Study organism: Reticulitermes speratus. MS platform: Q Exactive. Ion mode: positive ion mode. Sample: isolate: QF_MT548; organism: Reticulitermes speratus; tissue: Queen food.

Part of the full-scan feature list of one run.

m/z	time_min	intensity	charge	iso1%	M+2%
304.2976	35.52	5.6e4	-	-	-
362.9909	35.52	3.1e4	-	-	-
238.1883	35.52	3.1e4	-	-	-
252.9975	35.52	2.6e4	-	-	-
694.4966	35.55	1.3e5	1	56	-
307.2551	35.55	1.0e5	-	-	-
603.5355	35.55	9.6e4	-	-	-
287.2050	35.55	8.0e4	-	-	-
304.2249	35.55	7.6e4	-	-	-
607.3925	35.55	7.4e4	-	-	-
785.3709	35.55	6.4e4	1	50	-
544.4192	35.55	5.6e4	-	-	-
301.2014	35.55	3.2e4	-	-	-
446.1204	35.55	2.8e4	-	-	-
570.4580	35.55	2.6e4	-	-	-
335.2214	35.55	2.5e4	-	-	-
888.4540	35.59	9.2e4	1	58	-
856.5055	35.59	5.2e4	-	-	-
753.4228	35.59	4.3e4	-	-	-
866.4614	35.59	3.3e4	-	-	-
882.4371	35.59	3.1e4	-	-	-
872.4805	35.62	1.2e5	1	44	-
639.4963	35.62	5.5e4	-	-	-
618.5667	35.62	5.3e4	-	-	-
304.1840	35.62	5.2e4	-	-	-
697.2279	35.62	3.0e4	-	-	-
526.4319	35.62	2.9e4	-	-	-
227.1639	35.62	2.6e4	-	-	-
625.2377	35.62	2.5e4	-	-	-
575.4918	35.72	3.1e4	-	-	-
304.1983	35.82	5.1e4	-	-	-
396.4198	35.82	5.0e4	-	-	-
382.4041	35.82	3.7e4	-	-	-
377.8457	35.82	2.3e4	-	-	-
363.1724	35.86	2.4e4	-	-	-
482.4057	35.89	3.4e4	-	-	-
770.5100	35.89	3.4e4	-	-	-
287.1667	35.89	2.8e4	-	-	-
354.8159	35.89	2.6e4	-	-	-
732.5546	35.91	1.0e5	1	40	-
